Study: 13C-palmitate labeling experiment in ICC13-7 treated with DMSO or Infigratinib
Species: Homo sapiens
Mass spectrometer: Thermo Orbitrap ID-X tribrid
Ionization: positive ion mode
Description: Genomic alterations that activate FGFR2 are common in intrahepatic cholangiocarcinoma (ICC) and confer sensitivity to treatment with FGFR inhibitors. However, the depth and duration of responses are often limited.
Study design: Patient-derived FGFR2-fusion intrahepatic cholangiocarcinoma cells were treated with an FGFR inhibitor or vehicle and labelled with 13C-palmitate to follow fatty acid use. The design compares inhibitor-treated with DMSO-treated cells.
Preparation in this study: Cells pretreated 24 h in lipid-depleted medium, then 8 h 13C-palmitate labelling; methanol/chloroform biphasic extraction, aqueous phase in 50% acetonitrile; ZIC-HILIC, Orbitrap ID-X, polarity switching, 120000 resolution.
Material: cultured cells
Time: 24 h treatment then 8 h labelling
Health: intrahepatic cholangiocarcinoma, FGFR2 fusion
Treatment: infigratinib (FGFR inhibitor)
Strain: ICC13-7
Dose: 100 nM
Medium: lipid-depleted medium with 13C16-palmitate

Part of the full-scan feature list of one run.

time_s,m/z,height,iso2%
770,439.105,1.0e6,-
770,438.108,1.6e5,-
770,420.099,8.1e4,3
770,415.109,6.9e4,6
770,401.063,4.0e4,-
770,419.036,3.9e4,29
770,417.116,3.4e4,21
770,414.113,3.1e4,40
770,427.052,2.0e4,-
770,419.104,1.7e4,47
770,216.063,1.3e4,-
770,417.098,1.2e4,54
770,400.109,1.1e4,-
770,412.120,1.1e4,-
770,416.119,1.1e4,-
770,401.112,1.0e4,-
770,427.151,9.7e3,-
770,407.106,7.6e3,-
770,436.095,7.2e3,-
770,429.048,7.0e3,-
770,404.073,6.7e3,-
770,423.038,6.5e3,-
770,419.080,6.2e3,-
770,423.049,5.4e3,-
770,403.182,5.4e3,-
770,436.063,4.6e3,-
770,413.106,4.5e3,-
770,405.077,4.1e3,-
770,429.113,4.0e3,-
770,425.083,3.6e3,-
770,409.087,3.6e3,-
770,408.082,3.3e3,-
770,413.094,2.4e3,-
770,397.099,1.1e3,-
774,437.091,2.6e4,-
774,433.065,2.6e4,-
774,406.000,2.3e4,-
774,432.069,9.8e3,-
774,423.045,3.0e3,-
779,405.004,1.2e4,-
779,416.037,9.5e3,-
779,415.040,8.1e3,-
779,424.011,4.0e3,-
779,438.018,2.9e3,-
779,412.022,2.8e3,-
779,411.026,2.4e3,-
779,409.070,1.6e3,-
779,418.082,1.6e3,-
783,418.074,8.4e3,-
783,426.154,6.6e3,-
783,420.138,5.0e3,-
783,401.015,2.9e3,-
783,436.087,2.3e3,-
783,414.216,1.6e3,-
783,408.253,1.2e3,-
788,418.155,1.7e4,-
788,421.111,6.0e3,-
788,430.153,4.7e3,-
788,409.985,3.0e3,-
788,377.143,1.2e3,-
788,422.212,1.1e3,-
788,422.378,1.1e3,-
788,402.321,1.0e3,-
792,409.104,1.9e4,-
792,419.086,8.9e3,-
792,418.089,4.1e3,-
792,400.132,2.7e3,-
792,420.153,1.2e3,-
792,417.044,1.1e3,-
797,406.128,2.8e5,28
797,428.176,2.2e4,-
797,407.115,2.1e4,-
797,432.013,1.7e4,10
797,410.141,1.7e4,-
797,436.028,1.4e4,-
797,435.031,1.1e4,-
797,432.220,1.1e4,-
797,431.017,9.5e3,-
797,410.031,9.1e3,-
797,415.138,5.5e3,-
797,409.035,5.0e3,-
797,409.988,4.9e3,-
797,438.172,3.7e3,-
797,410.130,3.0e3,-
797,424.130,3.0e3,-
797,430.117,2.3e3,-
797,434.036,2.3e3,-
797,416.568,1.9e3,-
797,402.036,1.9e3,-
797,427.058,1.4e3,-
797,408.992,1.1e3,-
802,427.106,7.8e4,4
802,437.143,6.0e4,-
802,419.132,5.4e4,-
802,420.163,3.8e4,-
802,418.136,2.5e4,19
802,436.146,2.4e4,-
802,404.178,2.2e4,-
802,418.127,1.7e4,-
802,405.086,1.5e4,-
802,430.127,1.3e4,-
802,411.103,9.9e3,-
802,429.131,7.2e3,-
802,412.106,4.6e3,-
802,417.139,4.5e3,97
802,432.142,3.8e3,-
802,434.092,3.7e3,-
802,404.074,3.7e3,-
802,405.095,2.3e3,-
802,423.096,2.3e3,-
802,403.101,2.1e3,-
802,421.982,1.8e3,-
806,431.073,2.8e5,-
806,418.146,7.1e3,-
806,428.149,6.8e3,-
806,308.064,6.6e3,-
806,415.119,2.7e3,-
806,428.105,2.4e3,-
811,405.009,2.2e5,3
811,422.036,8.0e4,-
811,426.991,2.7e4,-
811,438.131,1.4e4,-
811,402.103,4.6e3,-
811,412.116,3.7e3,-
811,377.143,2.9e3,-
811,423.127,2.6e3,-
811,417.150,2.1e3,-
811,434.112,1.6e3,-
815,414.161,8.1e3,-
815,437.224,3.7e3,-
820,423.079,3.0e6,2
820,417.091,2.3e5,-
820,405.068,5.8e4,-
820,406.104,4.9e4,-
820,424.076,4.9e4,-
820,403.095,3.3e4,-
820,401.061,3.3e4,-
820,433.056,2.8e4,-
820,439.073,2.6e4,-
820,431.065,1.9e4,-
820,420.120,1.7e4,-
820,434.142,1.4e4,-
820,424.115,1.4e4,-
820,415.046,1.3e4,-
820,413.054,1.2e4,-
820,415.976,1.1e4,-
820,427.099,9.9e3,-
820,402.098,9.3e3,-
820,438.001,4.8e3,-
820,400.084,4.7e3,-
820,409.046,4.7e3,-
820,409.087,4.1e3,-
820,411.042,4.0e3,-
820,418.088,4.0e3,-
820,433.065,3.8e3,-
820,437.005,3.6e3,-
820,212.043,3.0e3,-
820,407.104,2.8e3,-
820,428.183,2.7e3,-
820,421.105,1.9e3,-
820,414.980,1.7e3,-
820,412.057,1.7e3,-
820,402.113,1.5e3,-
820,286.022,1.2e3,-
825,406.039,4.2e4,-
825,437.065,1.6e4,-
825,400.147,1.5e4,47
825,405.022,1.2e4,-
825,423.131,1.1e4,-
825,414.025,9.9e3,-
825,427.045,8.9e3,-
825,417.098,7.5e3,-
825,412.005,4.2e3,-
825,417.078,3.5e3,-
825,422.004,3.2e3,-
825,428.021,2.9e3,-
825,411.120,2.8e3,-
825,417.159,2.7e3,-
825,423.275,2.0e3,-
825,435.108,1.9e3,-
825,408.144,1.8e3,-
825,420.332,1.4e3,-
825,426.136,1.3e3,-
830,430.053,3.7e4,-
830,422.074,2.5e4,-
830,400.092,2.1e4,-
830,404.157,1.6e4,-
830,403.014,1.1e4,-
830,423.059,1.1e4,-
830,418.155,9.3e3,-
830,432.170,9.2e3,-
830,436.070,8.4e3,-
830,401.140,7.8e3,-
830,416.129,6.7e3,-
830,423.110,6.3e3,-
830,429.157,4.3e3,-
830,423.119,4.1e3,-
830,415.133,4.1e3,-
830,423.165,3.9e3,-
830,426.143,3.6e3,-
